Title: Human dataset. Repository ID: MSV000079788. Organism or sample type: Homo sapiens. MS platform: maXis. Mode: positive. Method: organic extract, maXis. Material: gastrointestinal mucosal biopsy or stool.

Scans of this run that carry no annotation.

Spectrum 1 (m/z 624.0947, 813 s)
mz=331.9849 h=42
mz=394.0073 h=75
mz=478.0376 h=88
mz=540.0609 h=142
mz=558.0743 h=48
mz=622.0923 h=999

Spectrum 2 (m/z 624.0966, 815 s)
mz=478.0346 h=62
mz=540.0594 h=164
mz=558.0730 h=102
mz=622.0895 h=999

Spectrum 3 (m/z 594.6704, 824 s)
mz=84.9805 h=82
mz=109.1172 h=43
mz=224.2697 h=53
mz=236.2731 h=231
mz=237.2769 h=40
mz=252.3029 h=50
mz=253.2673 h=68
mz=254.2966 h=97
mz=264.3070 h=999
mz=265.3116 h=140
mz=282.3204 h=104
mz=283.3261 h=57
mz=312.3796 h=48
mz=392.4478 h=51
mz=445.3467 h=67
mz=546.6412 h=66
mz=558.6439 h=67
mz=559.6263 h=47
mz=576.6459 h=49
mz=577.6575 h=85
mz=578.6621 h=41

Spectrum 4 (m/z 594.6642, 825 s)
mz=187.8370 h=62
mz=236.2699 h=383
mz=237.2734 h=250
mz=252.3039 h=120
mz=253.3085 h=64
mz=254.2863 h=91
mz=255.0343 h=50
mz=263.7941 h=52
mz=264.3060 h=999
mz=265.3095 h=169
mz=267.1273 h=40
mz=282.3179 h=215
mz=283.3272 h=135
mz=312.3648 h=48
mz=453.3295 h=71
mz=479.3199 h=55
mz=558.6389 h=77
mz=559.6420 h=48
mz=577.6655 h=51
mz=577.7029 h=43
mz=592.4632 h=51

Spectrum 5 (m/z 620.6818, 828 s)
mz=236.2652 h=191
mz=246.9609 h=221
mz=254.2828 h=178
mz=262.2448 h=159
mz=262.2867 h=960
mz=263.2906 h=391
mz=264.3059 h=380
mz=281.3044 h=164
mz=282.3164 h=162
mz=285.9555 h=184
mz=333.9943 h=303
mz=350.0104 h=196
mz=355.0908 h=203
mz=374.0216 h=191
mz=414.0273 h=198
mz=416.0271 h=296
mz=417.1820 h=166
mz=456.0542 h=485
mz=458.0464 h=189
mz=458.9306 h=159
mz=476.0561 h=703
mz=478.0532 h=537
mz=479.0398 h=221
mz=539.0637 h=159
mz=540.0795 h=999
mz=541.0699 h=193
mz=558.0820 h=467
mz=559.0962 h=173

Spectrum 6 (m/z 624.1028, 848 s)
mz=126.0021 h=58
mz=414.0200 h=50
mz=416.0205 h=56
mz=456.0411 h=45
mz=476.0460 h=91
mz=478.0397 h=60
mz=540.0638 h=151
mz=558.0752 h=83
mz=622.0955 h=999
mz=624.0955 h=43

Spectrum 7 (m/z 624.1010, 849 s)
mz=394.0142 h=41
mz=476.0433 h=45
mz=478.0402 h=87
mz=540.0651 h=212
mz=558.0814 h=71
mz=622.0966 h=999
mz=622.1973 h=45

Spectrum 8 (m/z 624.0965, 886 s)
mz=394.0104 h=61
mz=414.0192 h=81
mz=416.0147 h=41
mz=456.0351 h=50
mz=476.0442 h=61
mz=478.0347 h=81
mz=540.0599 h=203
mz=558.0777 h=56
mz=622.0935 h=999

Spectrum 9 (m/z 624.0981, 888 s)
mz=394.0118 h=42
mz=456.0344 h=43
mz=476.0414 h=61
mz=478.0385 h=45
mz=540.0638 h=130
mz=622.0933 h=999
mz=624.0995 h=42

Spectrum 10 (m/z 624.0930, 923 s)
mz=416.0058 h=69
mz=476.0421 h=48
mz=478.0244 h=57
mz=540.0560 h=124
mz=558.0645 h=83
mz=622.0866 h=999
mz=624.0923 h=77

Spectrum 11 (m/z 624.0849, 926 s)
mz=394.0045 h=54
mz=456.0309 h=51
mz=478.0301 h=56
mz=540.0551 h=165
mz=622.0847 h=999
mz=624.0916 h=41

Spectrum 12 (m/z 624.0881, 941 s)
mz=331.9845 h=83
mz=414.0047 h=47
mz=478.0290 h=68
mz=540.0521 h=198
mz=622.0816 h=999

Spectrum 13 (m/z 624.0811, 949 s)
mz=393.9990 h=58
mz=414.0115 h=40
mz=416.0094 h=40
mz=476.0305 h=47
mz=478.0252 h=61
mz=540.0482 h=140
mz=558.0647 h=56
mz=622.0797 h=999

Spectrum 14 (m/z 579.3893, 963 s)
mz=139.0455 h=69
mz=143.0969 h=95
mz=199.2455 h=53
mz=200.1135 h=88
mz=331.1475 h=90
mz=338.2682 h=81
mz=493.2563 h=115
mz=494.2651 h=69
mz=513.9602 h=69
mz=521.2732 h=122
mz=534.3295 h=85
mz=575.4447 h=69
mz=577.3632 h=92
mz=577.4874 h=69
mz=579.3928 h=999

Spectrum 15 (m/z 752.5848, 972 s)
mz=105.0744 h=49
mz=107.0887 h=63
mz=109.1069 h=53
mz=119.0885 h=78
mz=121.1048 h=85
mz=123.1223 h=47
mz=129.0596 h=48
mz=131.0907 h=73
mz=133.1042 h=48
mz=135.1218 h=69
mz=149.1384 h=49
mz=159.1228 h=45
mz=171.1221 h=58
mz=185.1383 h=49
mz=203.1855 h=181
mz=269.2360 h=54
mz=294.3246 h=100
mz=295.3266 h=47
mz=307.3129 h=123
mz=308.3148 h=59
mz=361.2863 h=999
mz=362.2903 h=296
mz=363.2891 h=56
mz=392.3056 h=236
mz=393.3086 h=67
mz=611.5565 h=61
mz=612.5588 h=54
mz=752.5798 h=52

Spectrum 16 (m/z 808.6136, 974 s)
mz=146.9872 h=435
mz=184.0800 h=999
mz=603.5575 h=118
mz=604.5598 h=51
mz=625.5409 h=321
mz=626.5428 h=121
mz=749.5383 h=259
mz=750.5411 h=109
mz=808.6143 h=454

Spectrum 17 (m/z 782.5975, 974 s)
mz=146.9869 h=293
mz=184.0805 h=999
mz=577.5406 h=75
mz=599.5233 h=149
mz=600.5271 h=59
mz=723.5213 h=139
mz=724.5236 h=64
mz=782.5968 h=227

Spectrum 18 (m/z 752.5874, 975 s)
mz=105.0724 h=70
mz=119.0904 h=72
mz=121.1053 h=86
mz=129.0579 h=99
mz=131.0908 h=69
mz=133.1062 h=61
mz=135.1217 h=71
mz=146.9874 h=280
mz=147.1203 h=62
mz=157.1040 h=64
mz=203.1871 h=178
mz=269.2357 h=78
mz=294.3267 h=226
mz=307.3096 h=231
mz=330.2899 h=82
mz=361.2871 h=999
mz=362.2895 h=259
mz=363.2938 h=75
mz=389.3210 h=83
mz=392.3072 h=381
mz=393.3092 h=94
mz=467.3475 h=71
mz=551.5250 h=100
mz=573.5071 h=159
mz=611.5630 h=109
mz=612.5641 h=70
mz=613.5788 h=63
mz=697.5025 h=186

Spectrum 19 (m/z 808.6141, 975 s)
mz=146.9870 h=999
mz=184.0798 h=767
mz=603.5568 h=219
mz=604.5588 h=93
mz=625.5396 h=542
mz=626.5421 h=231
mz=627.5461 h=66
mz=749.5364 h=407
mz=750.5402 h=182
mz=751.5427 h=40
mz=808.6132 h=693

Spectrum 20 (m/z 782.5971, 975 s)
mz=146.9868 h=279
mz=184.0800 h=999
mz=577.5386 h=62
mz=599.5223 h=126
mz=600.5244 h=48
mz=723.5204 h=108
mz=724.5225 h=44
mz=782.5943 h=159

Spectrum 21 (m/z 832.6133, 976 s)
mz=146.9864 h=806
mz=147.9899 h=42
mz=184.0792 h=314
mz=203.1856 h=55
mz=208.0038 h=55
mz=341.3165 h=111
mz=469.2812 h=54
mz=489.2549 h=64
mz=627.5541 h=198
mz=628.5590 h=98
mz=649.5385 h=999
mz=650.5428 h=398
mz=651.5447 h=130
mz=773.5364 h=587
mz=774.5391 h=257
mz=775.5413 h=90
mz=776.5463 h=41
mz=808.6121 h=50
mz=832.6117 h=702

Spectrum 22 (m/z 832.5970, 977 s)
mz=119.0874 h=50
mz=146.9842 h=854
mz=184.0755 h=530
mz=203.1812 h=45
mz=207.9997 h=109
mz=341.3104 h=128
mz=342.3087 h=43
mz=469.2701 h=44
mz=489.2404 h=87
mz=625.5265 h=48
mz=627.5432 h=240
mz=628.5449 h=132
mz=649.5267 h=999
mz=650.5299 h=522
mz=651.5337 h=175
mz=773.5210 h=739
mz=774.5243 h=381
mz=775.5267 h=149
mz=782.5781 h=46
mz=808.5967 h=67
mz=832.5951 h=912

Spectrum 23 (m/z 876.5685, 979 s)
mz=121.1031 h=45
mz=146.9818 h=465
mz=184.0733 h=221
mz=275.9666 h=98
mz=277.9624 h=54
mz=293.9779 h=71
mz=443.2476 h=109
mz=465.2380 h=76
mz=466.2330 h=52
mz=478.3299 h=57
mz=502.3258 h=188
mz=504.3425 h=85
mz=506.3605 h=129
mz=528.7882 h=45
mz=592.2244 h=52
mz=603.5291 h=225
mz=604.5390 h=60
mz=625.5161 h=491
mz=626.5185 h=184
mz=627.5215 h=62
mz=749.5067 h=657
mz=750.5108 h=321
mz=751.5086 h=53
mz=808.5804 h=999
mz=809.5831 h=481
mz=810.5836 h=255
mz=811.5876 h=47
mz=843.5286 h=44

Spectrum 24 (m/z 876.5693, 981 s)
mz=146.9811 h=596
mz=149.1318 h=75
mz=184.0719 h=277
mz=268.0018 h=46
mz=283.9944 h=57
mz=302.9719 h=48
mz=445.2661 h=60
mz=465.2360 h=75
mz=478.3163 h=75
mz=502.3258 h=105
mz=504.3408 h=113
mz=505.3412 h=73
mz=506.3661 h=122
mz=507.3662 h=60
mz=603.5294 h=162
mz=604.5398 h=71
mz=625.5140 h=344
mz=626.5141 h=194
mz=627.5264 h=59
mz=749.5084 h=488
mz=750.5110 h=171
mz=751.5161 h=77
mz=751.5754 h=46
mz=808.5806 h=999
mz=808.6886 h=53
mz=809.5871 h=518
mz=810.5926 h=165
mz=811.5740 h=68

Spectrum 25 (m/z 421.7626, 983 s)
mz=124.9997 h=587
mz=142.9977 h=183
mz=163.0143 h=999
mz=166.0616 h=278
mz=169.0135 h=145
mz=170.9937 h=445
mz=174.9895 h=269
mz=181.0226 h=186
mz=184.0730 h=592
mz=184.9872 h=133
mz=185.0099 h=299
mz=187.0055 h=301
mz=189.0053 h=229
mz=191.0020 h=136
mz=198.9990 h=128
mz=201.0038 h=138
mz=237.0546 h=165
mz=240.0957 h=141
mz=241.0500 h=131
mz=255.0685 h=158
mz=258.0020 h=153
mz=331.1378 h=183
mz=333.1508 h=333
mz=334.1655 h=451
mz=335.1667 h=659
mz=336.1700 h=162
mz=337.1728 h=276
mz=352.1820 h=151

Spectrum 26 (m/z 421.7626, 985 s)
mz=124.9996 h=449
mz=131.0000 h=119
mz=140.9857 h=124
mz=153.0201 h=140
mz=156.9935 h=135
mz=157.0143 h=116
mz=163.0149 h=999
mz=166.0630 h=212
mz=167.0099 h=149
mz=169.0148 h=124
mz=170.9933 h=228
mz=174.9896 h=195
mz=179.0378 h=147
mz=181.0248 h=248
mz=184.0714 h=797
mz=184.9837 h=158
mz=185.0095 h=200
mz=189.0049 h=329
mz=203.0187 h=112
mz=239.0522 h=126
mz=240.0964 h=124
mz=331.1342 h=107
mz=333.1504 h=270
mz=334.1665 h=198
mz=335.1650 h=835
mz=336.1684 h=137
mz=337.1694 h=132
mz=351.1581 h=119

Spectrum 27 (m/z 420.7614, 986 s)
mz=124.9990 h=374
mz=145.0141 h=87
mz=155.0119 h=99
mz=163.0151 h=574
mz=166.0629 h=225
mz=170.9947 h=171
mz=174.9897 h=144
mz=181.0257 h=197
mz=182.9932 h=87
mz=183.0272 h=103
mz=184.0723 h=382
mz=184.9850 h=88
mz=185.0106 h=154
mz=189.0037 h=141
mz=201.0191 h=118
mz=237.0542 h=100
mz=239.0557 h=92
mz=243.0645 h=129
mz=255.0655 h=96
mz=331.1333 h=138
mz=333.1499 h=527
mz=334.1632 h=143
mz=335.1650 h=999
mz=336.1671 h=249
mz=339.1939 h=112
mz=351.1565 h=89
mz=353.1731 h=89
mz=355.1905 h=94

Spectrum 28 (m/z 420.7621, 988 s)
mz=124.9991 h=276
mz=163.0142 h=520
mz=165.0368 h=66
mz=166.0603 h=95
mz=168.9940 h=70
mz=170.9954 h=94
mz=181.0238 h=105
mz=183.0285 h=57
mz=184.0733 h=273
mz=184.9835 h=67
mz=185.0073 h=97
mz=189.0052 h=83
mz=237.0552 h=92
mz=237.9925 h=65
mz=239.0540 h=101
mz=255.0668 h=61
mz=256.0042 h=130
mz=331.1358 h=108
mz=332.1383 h=68
mz=333.1489 h=470
mz=334.1649 h=82
mz=335.1646 h=999
mz=336.1685 h=223
mz=337.1771 h=135
mz=351.1590 h=122
mz=352.1705 h=69
mz=353.1754 h=113
mz=355.1890 h=86

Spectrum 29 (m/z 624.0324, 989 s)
mz=477.9875 h=51
mz=540.0042 h=125
mz=622.0285 h=999

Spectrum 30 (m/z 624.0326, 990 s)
mz=477.9878 h=58
mz=540.0043 h=123
mz=558.0153 h=43
mz=622.0281 h=999

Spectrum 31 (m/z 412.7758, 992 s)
mz=106.9902 h=140
mz=116.9737 h=93
mz=125.0007 h=194
mz=125.0615 h=80
mz=140.9640 h=86
mz=141.9570 h=117
mz=156.0479 h=91
mz=158.0358 h=95
mz=163.0156 h=526
mz=181.0294 h=140
mz=183.9016 h=85
mz=184.0754 h=80
mz=198.9646 h=86
mz=216.9623 h=83
mz=223.9123 h=81
mz=261.0536 h=111
mz=271.9629 h=84
mz=319.0958 h=87
mz=319.1922 h=811
mz=320.1953 h=147
mz=321.2135 h=135
mz=323.2200 h=127
mz=329.1713 h=79
mz=337.2029 h=999
mz=338.2055 h=210
mz=339.2176 h=133
mz=341.2355 h=131
mz=359.2433 h=151

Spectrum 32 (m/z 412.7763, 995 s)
mz=115.0106 h=112
mz=121.1050 h=105
mz=134.9594 h=101
mz=136.9285 h=235
mz=141.0372 h=107
mz=150.0309 h=112
mz=163.0151 h=258
mz=167.0363 h=163
mz=184.0720 h=136
mz=192.9627 h=158
mz=196.0148 h=101
mz=198.0320 h=145
mz=267.9327 h=102
mz=272.7863 h=104
mz=277.7132 h=102
mz=291.9496 h=125
mz=319.1913 h=761
mz=320.1919 h=149
mz=322.2102 h=143
mz=323.2215 h=105
mz=337.2039 h=999
mz=337.2564 h=110
mz=338.2086 h=148
mz=339.2159 h=250
mz=341.2349 h=354
mz=342.2475 h=112
mz=355.2086 h=188
mz=359.2368 h=145

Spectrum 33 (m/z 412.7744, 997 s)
mz=95.0838 h=127
mz=97.9682 h=209
mz=115.9568 h=176
mz=124.9979 h=130
mz=144.9943 h=125
mz=162.9206 h=132
mz=163.0163 h=336
mz=179.9870 h=136
mz=181.0282 h=193
mz=184.0728 h=261
mz=189.1190 h=153
mz=219.8424 h=146
mz=240.0954 h=176
mz=274.0219 h=130
mz=277.8555 h=134
mz=319.1924 h=696
mz=320.1918 h=185
mz=321.2024 h=324
mz=323.2211 h=202
mz=337.2034 h=999
mz=338.2031 h=296
mz=339.2219 h=252
mz=341.2323 h=221
mz=342.2347 h=167
mz=342.2768 h=134
mz=346.0122 h=127
mz=355.2169 h=317
mz=360.2570 h=197

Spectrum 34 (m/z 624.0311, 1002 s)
mz=477.9869 h=50
mz=540.0037 h=125
mz=622.0280 h=999

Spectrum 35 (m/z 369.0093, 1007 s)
mz=100.9715 h=233
mz=120.9764 h=248
mz=170.9702 h=224
mz=229.9200 h=476
mz=244.9203 h=222
mz=245.9331 h=294
mz=247.9302 h=999
mz=252.9309 h=250
mz=254.9228 h=256
mz=269.9349 h=231
mz=270.9768 h=277
mz=271.9287 h=233
mz=297.9941 h=269
mz=311.9500 h=288
mz=313.9394 h=245
mz=333.9449 h=296
mz=339.2174 h=235
mz=353.9539 h=252
mz=355.9532 h=432

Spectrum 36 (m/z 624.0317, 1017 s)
mz=477.9861 h=47
mz=540.0037 h=109
mz=622.0283 h=999

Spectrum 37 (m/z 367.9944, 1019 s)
mz=100.9700 h=435
mz=109.1004 h=414
mz=116.9736 h=360
mz=120.9772 h=526
mz=141.9632 h=408
mz=144.1250 h=381
mz=198.8663 h=365
mz=228.9159 h=370
mz=247.9311 h=999
mz=248.9760 h=457
mz=252.8109 h=398
mz=264.8720 h=564
mz=271.9279 h=435
mz=280.8067 h=376
mz=282.8718 h=521
mz=285.9821 h=392
mz=297.9816 h=387
mz=299.9888 h=414
mz=300.8432 h=360
mz=309.7902 h=440
mz=313.9515 h=473
mz=327.1707 h=381
mz=330.9387 h=403
mz=345.8309 h=569
mz=347.1777 h=628
mz=348.8761 h=365
mz=353.9627 h=634
mz=355.9432 h=548

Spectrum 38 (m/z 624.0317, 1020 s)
mz=477.9868 h=46
mz=540.0043 h=131
mz=558.0146 h=40
mz=622.0288 h=999

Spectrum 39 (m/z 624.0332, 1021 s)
mz=477.9885 h=53
mz=540.0057 h=117
mz=558.0154 h=42
mz=622.0303 h=999
